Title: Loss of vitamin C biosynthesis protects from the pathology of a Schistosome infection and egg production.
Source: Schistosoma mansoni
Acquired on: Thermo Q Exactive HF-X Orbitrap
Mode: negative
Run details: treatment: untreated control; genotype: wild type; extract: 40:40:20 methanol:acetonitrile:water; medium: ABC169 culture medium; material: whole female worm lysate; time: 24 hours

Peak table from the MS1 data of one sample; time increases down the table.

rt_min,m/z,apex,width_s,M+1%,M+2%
7.27,187.098,8.0e5,9,-,-
7.27,184.028,4.1e5,20,-,-
7.27,607.133,2.3e5,9,-,-
7.27,155.038,1.4e5,20,-,-
7.27,302.136,1.1e5,7,-,-
7.29,94.981,3.2e6,18,-,-
7.29,130.051,2.7e6,12,5,-
7.29,78.959,6.5e5,12,-,-
7.29,290.088,6.3e5,12,-,-
7.29,217.024,5.8e5,23,-,-
7.29,322.083,5.4e5,9,-,-
7.29,244.084,4.0e5,15,-,-
7.29,259.105,3.1e5,6,-,-
7.29,361.007,2.8e5,11,-,-
7.29,79.957,2.4e5,11,-,-
7.29,173.957,1.2e5,10,-,-
7.31,323.079,2.1e6,9,17,-
7.31,215.092,1.3e6,20,-,-
7.31,217.089,4.4e5,32,-,-
7.31,214.976,4.0e5,12,-,-
7.31,269.249,3.0e5,15,-,-
7.31,118.969,2.8e5,6,-,-
7.31,295.007,2.2e5,9,-,-
7.31,215.043,2.2e5,25,-,-
7.31,275.044,2.2e5,12,-,-
7.31,181.060,2.1e5,14,-,-
7.31,299.063,2.0e5,9,-,-
7.31,217.039,1.9e5,14,-,-
7.31,215.013,1.9e5,24,-,-
7.33,215.090,1.1e6,11,-,-
7.33,240.081,5.2e5,32,-,-
7.33,170.997,4.0e5,15,-,-
7.33,137.940,1.4e5,16,-,-
7.35,375.154,1.2e6,7,-,-
7.35,171.006,8.7e5,11,-,-
7.35,287.052,6.3e5,8,-,-
7.35,219.034,5.8e5,33,-,-
7.35,111.020,4.8e5,18,-,-
7.35,256.096,4.6e5,17,-,-
7.35,112.016,4.3e5,6,-,-
7.35,306.100,3.1e5,18,-,-
7.35,806.278,3.0e5,10,-,-
7.35,383.100,2.1e5,14,-,-
7.35,255.308,2.0e5,73,-,-
7.35,398.120,1.9e5,19,-,-
7.35,243.077,1.8e5,15,-,-
7.35,140.035,1.7e5,11,-,-
7.35,367.236,1.3e5,17,-,-
7.37,101.024,2.8e6,14,-,-
7.37,191.067,1.9e6,7,-,-
7.37,78.959,9.2e5,8,-,-
7.37,152.996,5.6e5,12,-,-
7.37,573.115,5.0e5,9,-,-
7.37,164.072,4.5e5,46,-,-
7.37,551.172,2.8e5,9,-,-
7.37,197.022,2.7e5,16,-,-
7.37,350.031,2.7e5,22,-,-
7.37,207.051,2.5e5,24,-,-
7.37,609.130,2.2e5,12,-,-
7.37,353.090,2.0e5,14,-,-
7.37,308.099,1.9e5,10,-,-
7.39,167.021,2.1e6,10,-,-
7.39,143.035,1.8e6,16,-,-
7.39,298.114,1.4e6,11,16,-
7.39,170.043,9.1e5,16,-,-
7.39,85.029,8.0e5,24,-,-
7.39,288.120,7.2e5,10,-,-
7.39,72.009,6.5e5,8,-,-
7.39,318.096,5.4e5,11,-,-
7.39,149.045,4.9e5,15,-,-
7.39,549.175,4.8e5,10,-,-
7.39,216.970,4.8e5,20,-,-
7.39,200.054,3.7e5,7,-,-
7.39,352.028,2.6e5,20,-,-
7.39,253.915,2.4e5,9,-,-
7.39,311.169,2.0e5,6,-,-
7.39,112.052,1.8e5,29,-,-
7.40,71.014,2.8e6,14,-,-
7.40,161.045,2.3e6,28,-,-
7.40,245.043,1.7e6,8,11,-
7.40,165.040,1.2e6,9,-,-
7.40,236.078,9.4e5,9,-,-
7.40,168.043,6.6e5,14,-,-
7.40,95.014,4.5e5,11,-,-
7.40,221.067,3.1e5,35,-,-
7.40,184.062,1.6e5,16,-,-
7.40,77.876,1.3e5,19,-,-
7.42,136.040,1.6e6,122,-,-
7.42,131.035,7.2e5,18,-,-
7.42,161.057,5.5e5,9,-,-
7.42,225.394,3.7e5,8,-,-
7.42,112.017,2.7e5,7,-,-
7.42,199.070,2.6e5,7,-,-
7.42,171.139,2.3e5,31,-,-
7.42,215.015,2.2e5,18,-,-
7.42,77.887,1.8e5,18,-,-
7.42,102.064,1.8e5,15,-,-
7.42,121.055,1.8e5,7,-,-
7.42,77.853,1.6e5,12,-,-
7.42,145.999,1.5e5,23,-,-
